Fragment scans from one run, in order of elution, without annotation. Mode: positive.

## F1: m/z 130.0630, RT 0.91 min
m/z	интенсивность
77.0577	100
51.0397	55
58.0812	14
89.0591	11
78.0626	8
103.0741	5
90.0653	4
75.0423	3

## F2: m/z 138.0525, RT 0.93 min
m/z	интенсивность
51.0392	100
65.0579	87
77.0587	65
75.0413	51
52.0428	32
66.0603	31
53.0580	19
55.9490	16
67.0746	14
93.0759	12
110.0833	12
54.0521	12
56.0659	10
81.0728	10
80.0673	9
136.0471	7
113.0551	5
69.0723	4

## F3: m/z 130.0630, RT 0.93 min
m/z	интенсивность
77.0574	100
51.0393	40
78.0598	19
90.0643	6
58.0810	6
52.0440	6
92.0668	5
102.0663	5
101.0600	5
104.0672	4
63.0415	4
103.0727	4
71.0308	3
53.0210	3
89.0588	3

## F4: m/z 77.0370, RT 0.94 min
m/z	интенсивность
51.0391	100
53.0570	36
65.0158	10

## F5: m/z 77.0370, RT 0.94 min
m/z	интенсивность
50.0299	100
52.0430	41
51.0405	30
62.0310	28

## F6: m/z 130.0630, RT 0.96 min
m/z	интенсивность
103.0401	100
77.0264	75
117.0428	38
105.0566	26
58.0536	24
59.0613	22
79.0307	21
104.0363	17
73.0144	14
72.0323	14
51.0137	11
101.0234	10
65.0220	10
105.0332	10
106.0546	9
104.9150	9
116.0435	9
78.0269	8

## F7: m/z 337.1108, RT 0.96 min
m/z	интенсивность
148.0208	100
320.0219	14
149.0355	13
175.0928	11
320.1393	11
302.1299	11
212.0513	11
321.1360	9
140.0517	8
272.9449	6
148.1344	4
164.1906	4
195.1102	4

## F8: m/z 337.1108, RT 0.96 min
m/z	интенсивность
148.0215	100
214.0635	15
149.0263	12
212.0518	8
227.0506	8
172.0234	7
275.1216	7
182.0364	6
319.0281	5
280.0635	5
191.1052	5
151.0482	5
214.0999	5
325.0379	4
165.0381	4
132.0645	4
296.1658	4
234.0884	3

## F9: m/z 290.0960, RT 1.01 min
m/z	интенсивность
131.0737	100
119.0386	91
68.0406	74
159.0530	57
147.0296	56
91.0443	55
227.0858	55
246.0010	49
134.0296	45
104.0372	45
163.0442	44
127.0423	42
160.0631	41
129.0110	35
271.9872	33
84.9493	32
211.0688	20

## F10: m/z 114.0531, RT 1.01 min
m/z	интенсивность
55.0076	100
84.0332	95
56.0385	64
69.0235	62
72.0339	55
89.0254	42
68.0393	38
96.0332	38
71.0374	33
86.0485	28
55.0447	26
90.0333	21
91.0429	20
70.0475	19
53.0291	18
57.0480	17
85.0162	16
79.0449	14

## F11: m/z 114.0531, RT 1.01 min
m/z	интенсивность
89.0275	100
56.0381	86
58.0564	83
51.0120	76
54.0262	64
63.0116	55
64.0196	55
67.0335	48
50.0049	42
65.0273	36
68.0390	28
85.0193	12

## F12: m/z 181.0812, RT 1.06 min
m/z	интенсивность
127.0425	100
70.0551	86
77.0288	58
128.0403	46
71.0565	34
153.0443	34
101.0268	33
126.0345	28
84.0338	25
179.0484	24
102.0378	18
125.0607	18
155.0554	18
97.0696	18
168.0542	17
56.0417	16
76.0064	13
154.0497	13

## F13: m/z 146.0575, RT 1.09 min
m/z	интенсивность
128.0394	100
91.0456	47
118.0551	38
120.0346	31
117.0459	28
80.0401	22
129.0431	20
92.0453	18
65.0268	17
77.0278	17
66.0337	14
119.0596	10
103.0442	10
133.0401	9
106.0512	9
121.0280	8
104.0417	8
121.0472	8

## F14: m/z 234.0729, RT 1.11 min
m/z	интенсивность
216.0573	100
198.0465	67
162.0457	16
217.0616	15
199.0493	13
148.0317	6
132.0370	5
57.0288	5
188.0622	5
69.0278	4
103.0323	4
170.0503	4
85.0208	3

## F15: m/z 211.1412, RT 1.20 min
m/z	интенсивность
70.0563	100
86.0888	56
183.1379	46
98.0521	18
71.0562	16
87.0914	10
138.1132	8
195.1098	7
198.1599	4
184.9799	4

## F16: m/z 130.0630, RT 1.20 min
m/z	интенсивность
103.0451	100
77.0308	70
105.0628	11
51.0151	10
104.0497	9
74.0509	8
70.0553	7
117.0458	7
128.0388	6
115.0469	6
78.0325	5
60.0719	4
59.0659	4
89.0272	4
118.0316	3
56.0432	3

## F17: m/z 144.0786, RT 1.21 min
m/z	интенсивность
117.0588	100
127.0444	80
117.0467	71
91.0448	44
113.0226	37
115.0432	34
103.0441	32
128.0425	31
116.0385	23
119.0636	21
77.0303	21
89.0270	14
116.0518	13
129.0479	13
66.0235	11
105.0622	10
60.0781	8
59.0416	8

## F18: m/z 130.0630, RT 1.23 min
m/z	интенсивность
56.0456	100
60.0770	70
73.0205	63
117.0486	53
103.0493	52
77.0341	32
112.1066	27
115.0130	26
104.0502	24
128.0581	9

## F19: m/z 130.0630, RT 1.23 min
m/z	интенсивность
77.0319	100
103.0494	96
104.0533	55
117.0512	45
91.0486	40
58.0594	28
59.0658	25
78.0348	21
70.0584	18
105.0291	16
102.0366	14
79.0536	13
90.0412	13
128.0408	12
60.0729	12
73.0239	10
101.0348	10
86.0866	10

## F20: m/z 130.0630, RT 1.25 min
m/z	интенсивность
77.0403	100
51.0244	46
103.0559	11
58.0693	7
102.0477	7
78.0451	6
79.0423	5
91.0545	5
89.0381	4
79.0583	3
130.0660	3
75.0248	3

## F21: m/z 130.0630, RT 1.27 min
m/z	интенсивность
130.0596	100
103.0487	8
59.0673	5
104.0432	3
77.0326	2
58.0611	2
78.0293	2
105.0622	2
60.0782	2
84.0361	2
117.0509	1
102.0293	1
104.0542	1
128.0471	1
102.0493	1
60.0406	1

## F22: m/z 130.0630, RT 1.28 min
m/z	интенсивность
77.0339	100
51.0184	58
58.0611	30
103.0484	12
78.0364	11
52.0223	9
117.0517	9
102.0391	9
59.0688	9
90.0402	8
75.0175	6
63.0188	4
61.0039	4
76.0177	4

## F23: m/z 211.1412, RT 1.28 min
m/z	интенсивность
211.1402	100
70.0622	12
169.1617	11
172.0876	10
186.1387	10
141.0973	9
156.0712	8
71.0639	7
116.0544	5
196.0857	5
94.0578	5
86.0895	4
195.1149	4
72.0380	4
184.0501	4
187.0372	4
166.0595	3
185.0764	2

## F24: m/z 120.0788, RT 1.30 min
m/z	интенсивность
103.0237	100
92.0192	66
94.0381	23
94.9629	20
78.0128	20
104.0250	18
91.0225	18
77.0084	17
93.9983	10
95.0162	10
118.0314	10
93.0403	9
65.0101	7

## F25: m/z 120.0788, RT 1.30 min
m/z	интенсивность
103.0243	100
77.0096	68
65.0121	36
91.0247	23
104.0244	20
79.0249	18
93.0280	14
92.0200	13
64.9933	12
94.0090	12
81.0041	7
80.0268	7
107.0181	7
53.0119	6
93.0418	6
92.9516	6
107.0362	5
78.0155	5

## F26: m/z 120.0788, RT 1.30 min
m/z	интенсивность
77.0109	100
50.9967	53
65.0130	26
66.0129	17
52.0012	13
94.0105	13
91.0266	12
58.0381	11
80.0198	11
76.0050	11
67.0150	7
67.0018	6

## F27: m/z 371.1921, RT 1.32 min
m/z	интенсивность
371.1895	100
91.0476	12
219.0395	4
294.0905	4
194.0223	4
186.0942	4
353.1473	3
343.2108	3
209.0716	3
329.0399	3
151.0303	3
238.1358	2
356.1749	2
81.0534	2
302.0352	2
246.0954	2
270.0580	2
339.1163	2

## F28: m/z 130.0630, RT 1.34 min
m/z	интенсивность
130.0592	100
110.0927	5
118.0576	5
105.0631	5
105.0268	3
115.0526	3
117.0490	2
103.0472	2
121.8902	2
60.0745	1
105.0506	1
86.0947	1

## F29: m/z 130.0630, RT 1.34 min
m/z	интенсивность
130.0592	100
103.0476	28
77.0325	22
58.0594	14
114.9947	13
104.0480	8
117.0500	7
71.0289	7
78.0372	7
106.0275	6
51.0171	6
59.0692	6
73.0241	4
119.0643	4
128.0580	3

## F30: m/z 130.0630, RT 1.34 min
m/z	интенсивность
77.0334	100
51.0182	66
58.0635	13
101.0339	12
102.0345	11
90.0456	11
89.0319	8
104.0504	8
61.0016	7
103.0469	7
52.0190	3
115.0481	3

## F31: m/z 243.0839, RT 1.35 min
m/z	интенсивность
70.0602	100
158.0604	58
171.0694	50
86.0930	45
184.0753	34
71.0636	33
105.0648	33
72.0787	32
106.0719	31
187.0657	29
226.1136	28
125.0311	28
201.1230	28
187.0263	27
195.0884	27
202.1201	26
218.1582	24
217.1313	23

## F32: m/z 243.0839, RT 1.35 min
m/z	интенсивность
70.0601	100
105.0670	44
120.0739	40
184.1003	27
172.0858	26
243.0833	23
198.0594	22
98.0516	22
158.0516	18
143.0826	18
228.0787	16
172.1118	14
215.0573	14
215.9668	13
55.0117	12
200.1004	12
218.0606	12
194.0616	11

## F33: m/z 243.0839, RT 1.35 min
m/z	интенсивность
103.0491	100
170.0567	87
70.0613	59
167.0512	55
105.0645	48
104.0461	35
91.0487	34
93.0601	33
134.0935	31
78.0274	31
159.0898	27
107.0608	26
143.0703	26
185.0693	26
106.0712	25
98.0580	23
118.0542	22
160.0658	22

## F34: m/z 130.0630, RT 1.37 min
m/z	интенсивность
60.0716	100
91.0445	75
105.0575	60
103.0435	45
104.0506	40
114.9963	36
105.0250	34
77.0276	28
58.0548	26
114.0865	25
86.0826	24
63.0115	22
118.0641	20
60.0362	19
59.0650	15
102.0380	13
85.0876	13
79.0430	13

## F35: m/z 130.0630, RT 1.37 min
m/z	интенсивность
103.0441	100
77.0297	97
73.0203	43
58.0569	36
59.0647	24
128.0356	22
91.0447	18
117.0464	16
78.0316	15
102.0350	15
105.0606	12
94.0292	10
100.0154	10
105.0427	9
115.0483	8
117.0620	8
79.0445	8
60.9994	8

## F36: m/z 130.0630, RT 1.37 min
m/z	интенсивность
51.0152	100
77.0293	96
58.0574	57
103.0457	24
63.0146	20
78.0324	16
50.0071	12
65.0290	9
117.0473	8
102.0368	7
89.0268	7
90.0232	6
91.0406	6
61.0022	6
115.0404	6
104.0527	5
53.0113	5
52.9933	5

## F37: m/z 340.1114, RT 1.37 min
m/z	интенсивность
214.0708	100
132.0865	11
327.9156	10
322.1382	10
255.0745	10
283.1073	9
151.0271	8
197.0151	8
322.0080	7
277.0838	7
312.0339	6
215.0701	6
210.0603	6
179.0961	6
213.1496	6
149.0031	5
212.0548	5
311.0940	5

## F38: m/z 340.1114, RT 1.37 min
m/z	интенсивность
214.0707	100
149.0085	28
340.1083	25
315.0487	14
250.0740	13
194.0710	12
151.0267	12
258.0775	10
228.0211	10
206.1107	10
97.0599	10
164.0187	9
218.0745	9
270.0990	9
196.1279	8
248.1141	8
146.0509	8
292.1249	8

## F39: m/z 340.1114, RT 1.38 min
m/z	интенсивность
170.0648	100
91.0442	82
223.0572	75
121.0635	73
130.0541	71
209.0770	71
136.0609	68
181.1160	68
105.0588	67
189.0981	66
144.0766	62
95.0433	60
174.0811	59
249.9926	56
206.0670	55
197.0635	55
192.0918	52
171.0101	52

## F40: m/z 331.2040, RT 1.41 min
m/z	интенсивность
79.0431	100
91.0451	92
331.2070	72
259.0614	72
121.0588	70
70.0542	70
130.0541	68
158.0821	53
302.0918	52
55.0474	51
182.0684	50
218.0597	50
260.0583	50
53.0277	49
71.0713	48
188.0631	46
77.0275	45
107.0336	44

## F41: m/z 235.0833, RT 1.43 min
m/z	интенсивность
167.0552	100
208.0856	90
207.0763	72
181.0816	68
191.0083	62
209.1049	52
107.9190	52

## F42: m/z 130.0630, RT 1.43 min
m/z	интенсивность
86.0894	100
103.0489	45
84.0361	40
104.0456	18
105.0261	16
77.0309	11
51.0157	9
95.0062	5
86.1178	4

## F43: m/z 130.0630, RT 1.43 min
m/z	интенсивность
77.0327	100
51.0177	53
58.0584	25
103.0471	10
75.0175	8
78.0382	7
64.0232	6
102.0379	6
52.0202	6
89.0368	4
74.0075	4
91.0351	3

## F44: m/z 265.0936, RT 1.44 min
m/z	интенсивность
206.0749	100
223.0799	74
247.0811	34
211.0766	30
193.0734	29
207.0839	28
182.0387	28
251.0794	27
142.0570	26
97.9830	25
57.0270	23
80.0431	22
217.1299	22
220.0650	22
110.0387	21
146.0750	20
194.0686	19
117.0492	19

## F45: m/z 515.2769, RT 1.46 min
m/z	интенсивность
515.2757	100
224.1136	2
353.2160	2
197.1078	2
337.2233	2
130.0532	2
264.0733	2
318.1963	1
127.0723	1
354.2265	1
338.2261	1
459.1916	1
268.0732	1
329.1013	1
342.0960	1
353.0678	1
325.0900	1
144.0742	1

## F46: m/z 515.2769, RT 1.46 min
m/z	интенсивность
353.2280	100
515.2772	83
337.2285	82
191.0912	57
225.0688	53
195.0847	50
282.0604	50
137.0547	49
335.1265	42
487.1337	41
140.0600	34
329.1324	32
324.0482	32
179.0760	30
354.2222	29
355.2217	29
457.2030	29
246.1808	28

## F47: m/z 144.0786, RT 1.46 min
m/z	интенсивность
103.0462	100
118.0590	84
117.0624	69
115.0448	57
104.0406	52
128.0392	52
116.0511	51
93.0490	49
119.0607	46
91.0449	45
77.0323	39
127.0447	34
131.0402	26
132.0550	25
90.0324	20
105.0476	18
129.0492	17
142.0558	12

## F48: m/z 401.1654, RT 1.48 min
m/z	интенсивность
401.1643	100
383.1539	6
384.1532	5
365.1406	4
130.0625	3
117.0470	2
83.0023	2
261.0946	2
267.1048	2
150.0474	2
211.0750	2
99.0361	2
249.1004	2
357.1424	2
347.1483	1
348.1332	1
223.1282	1
87.0385	1

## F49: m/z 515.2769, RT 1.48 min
m/z	интенсивность
515.2755	100
140.0577	4
311.1058	3
506.1438	3
317.1881	2
189.0404	2
264.0806	2
473.1090	2
223.0812	1
457.1729	1
513.6146	1
282.0346	1
353.2253	1
470.0979	1
454.0476	1
161.0466	1
427.0982	1
338.0501	1

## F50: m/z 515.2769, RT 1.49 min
m/z	интенсивность
515.2751	100
303.0459	5
118.0758	3
263.1316	3
346.1597	3
335.2069	3
96.0475	3
339.1318	3
177.0643	3
365.1128	3
326.1417	2
469.2043	2
248.0804	2
353.2193	2
356.1064	2
444.1011	2
350.0887	2
120.0427	2

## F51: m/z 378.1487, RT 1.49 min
m/z	интенсивность
243.0809	100
378.1464	70
244.0857	18
257.0927	7
190.0787	4

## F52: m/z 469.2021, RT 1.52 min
m/z	интенсивность
378.1477	100
379.1524	31
469.2001	29
249.9281	5
144.0925	4
181.1251	4
172.1295	4
399.1858	3
363.1804	3
377.1587	3

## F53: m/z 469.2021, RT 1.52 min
m/z	интенсивность
243.0854	100
244.0855	22
91.0502	16
173.0690	9
172.0799	6
379.1490	6
266.9927	5
340.0895	4
198.0662	4
182.0770	4
120.0018	4
229.0534	4
167.0899	4
283.1344	4
281.0779	4
168.1293	4
199.0901	4
263.1200	4

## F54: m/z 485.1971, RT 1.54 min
m/z	интенсивность
91.0503	100
263.1145	25
147.0838	20
79.0517	20
71.0073	19
298.0918	17
274.1422	16
200.1048	16
295.0756	15
321.1182	14
453.1845	14
373.1325	13
146.0559	13
69.0318	13
368.1751	12
268.1088	12
144.0777	11
124.9448	11

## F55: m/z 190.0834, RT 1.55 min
m/z	интенсивность
146.0549	100
130.0602	53
190.0810	31
144.0760	31
172.0704	24
174.0482	14
132.0404	13
131.0657	12
118.0593	9
147.0580	8
145.0779	8
115.0478	5
160.0710	5
174.0779	4
60.0771	3
119.0608	3
120.0757	3
163.0665	3

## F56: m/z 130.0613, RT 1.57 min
m/z	интенсивность
130.0599	100
84.0404	47
86.0908	6
117.0500	4
104.0491	3
77.0311	2
93.0645	2
67.0476	2
102.0537	2
84.0176	2
56.0435	2
105.0655	2
87.0367	2
70.0586	2
104.1058	2
84.9903	1

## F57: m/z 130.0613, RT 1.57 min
m/z	интенсивность
77.0339	100
51.0187	36
58.0615	30
103.0487	14
75.0172	11
102.0430	10
91.0495	9
66.0406	6
78.0371	6
60.0769	5
59.0668	5
130.0597	5
65.0331	4

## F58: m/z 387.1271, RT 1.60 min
m/z	интенсивность
198.0480	100
387.1273	93
327.1071	34
212.0640	22
83.0044	20
199.0509	14
283.1155	13
325.1208	13
214.0779	11
279.9356	10
285.1248	9
343.1361	8
201.0620	8
275.0914	8
328.1056	8
307.1096	8
159.0455	7
208.0681	7

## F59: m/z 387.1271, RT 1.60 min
m/z	интенсивность
130.0603	100
156.0339	44
92.0431	40
202.0375	39
258.0981	24
225.1282	21
207.0562	20
355.0712	19
79.0524	16
119.0716	15
198.0872	14
210.0833	14
233.0460	12
167.0454	12
270.0673	11
177.0592	11
118.0588	10
144.0863	10

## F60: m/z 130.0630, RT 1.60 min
m/z	интенсивность
130.0611	100
86.0918	27
103.0523	3
77.0370	3
87.0932	2
76.9993	2
51.0177	2
105.0658	2
115.0470	2
104.0446	1
106.0679	1
117.0504	1
128.0437	1

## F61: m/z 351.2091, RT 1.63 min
m/z	интенсивность
351.2081	100
190.0815	4
191.0873	3
275.1632	2
308.1487	2
335.2156	1
268.3036	1
336.1490	1
122.1060	1
237.0863	1
208.1288	1
263.1158	1
333.1931	1
229.0998	1
315.1839	1
291.1883	1
200.0687	1
204.0979	1

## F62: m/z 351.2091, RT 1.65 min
m/z	интенсивность
351.2113	100
193.0664	6
243.1544	6
130.0650	5
261.1008	4
238.1333	4
195.1561	4
281.0732	4
252.1109	4
337.1714	4
335.2559	3
309.1496	3
202.0948	3
327.0537	3
175.0933	3
236.0303	3
309.0891	3
83.0455	3

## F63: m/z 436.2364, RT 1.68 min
m/z	интенсивность
263.0786	100
237.1151	90
126.0826	62
170.0371	61
168.0691	55
380.1732	55
83.0459	53
69.0332	53
231.0713	53
219.1106	52
251.1402	50
264.0789	50
307.1892	50
206.0793	49
436.2397	49
188.0269	48
420.2871	46
136.0700	44

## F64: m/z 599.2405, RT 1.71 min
m/z	интенсивность
599.2457	100
213.1447	3
439.1929	3
257.0681	3
457.2762	2
247.7801	2
583.1877	2
468.1473	2
581.0865	2
558.2879	1
187.0723	1
190.0827	1
437.1912	1
582.2708	1
411.1473	1
584.1706	1
584.2249	1
366.2285	1

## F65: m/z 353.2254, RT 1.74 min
m/z	интенсивность
353.2245	100
73.0451	18
341.0100	16
294.0603	14
182.0884	13
72.0782	13
193.0836	12
241.1405	12
335.0932	12
138.0524	12
229.0880	11
293.1933	10
324.1613	9
285.0473	9
235.1297	9
223.1003	9
190.1203	9
305.7231	8

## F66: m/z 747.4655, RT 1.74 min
m/z	интенсивность
747.4749	100
368.0806	1
623.7863	1
378.0807	1
475.3187	1
506.0914	1
362.2392	1
140.0583	1
394.2375	1
731.2518	1
508.2707	1
744.1137	1
179.0358	1
618.3129	1

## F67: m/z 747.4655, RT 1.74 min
m/z	интенсивность
747.4733	100
380.2161	1
576.1797	1
266.0441	1
348.2169	1
131.0415	1
489.2988	1
628.4415	1
634.1691	1
550.2303	1
704.1036	1
732.4444	1
399.1931	1
696.8123	1
522.2922	1
717.2547	1
607.1959	1
334.0913	1

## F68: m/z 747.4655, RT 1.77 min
m/z	интенсивность
747.4725	100
501.2215	2
512.2662	2
361.1439	1
667.2315	1
170.0562	1
743.5557	1
138.0578	1
743.8575	1
436.1835	1
275.3181	1
742.8384	1

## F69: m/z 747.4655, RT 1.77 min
m/z	интенсивность
747.4721	100
596.7283	4
313.0732	4
194.0612	3
744.9910	3
219.1135	2
84.0430	2
569.1686	2
705.1621	2
513.2516	2
263.1365	2
475.3245	2
544.0950	2
674.3826	2
732.3439	1
103.8712	1
655.8226	1
732.1907	1

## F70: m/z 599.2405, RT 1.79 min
m/z	интенсивность
599.2477	100
437.1917	42
438.1967	9
284.1082	3
488.1783	3
545.4723	2
275.0682	2
476.9788	2
435.1231	2
289.0867	2
66.0301	2
465.1770	2
510.2166	2
299.0450	1

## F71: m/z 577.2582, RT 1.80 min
m/z	интенсивность
577.2634	100
119.0854	82
457.1711	24
415.2110	22
91.0493	20
416.2064	16
120.0865	15
388.2152	15
129.0549	13
354.1490	13
244.1054	12
297.1252	10
229.1132	9
233.1134	7
295.1116	7
279.1125	6
505.0664	6
531.1901	5

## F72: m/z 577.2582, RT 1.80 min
m/z	интенсивность
119.0843	100
120.0922	14
133.0623	11
85.0296	10
233.1055	10
83.0471	9
186.1036	5
228.1122	5
281.1438	5
390.1262	4
111.0416	4
333.1582	4
151.0733	4
218.1188	4
467.0827	3
381.2245	3

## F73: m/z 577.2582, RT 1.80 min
m/z	интенсивность
119.0845	100
135.0598	14
62.9787	12
91.0521	12
132.0780	10
135.0808	10
120.0913	9
239.1132	8
121.0231	7
296.0867	7
133.0663	7
362.0310	6
65.0369	5
268.0576	5
57.0307	5
391.2600	5
73.0296	5
202.0917	4

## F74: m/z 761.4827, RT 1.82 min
m/z	интенсивность
761.4900	100
716.4673	1
394.2421	1
115.0761	1
389.2436	1
747.4937	1
377.2640	1
455.3678	1
660.0871	1
233.0924	1
403.1535	1
719.1475	1

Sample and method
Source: Antarctic bacteria
Mass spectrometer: Agilent QTOF
Medium: IMA
Treatment: sodium nitroprusside (SNP)
Dataset: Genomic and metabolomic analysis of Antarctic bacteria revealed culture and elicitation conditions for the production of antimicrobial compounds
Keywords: Metabolome, Antarctic, Bacteria
Repository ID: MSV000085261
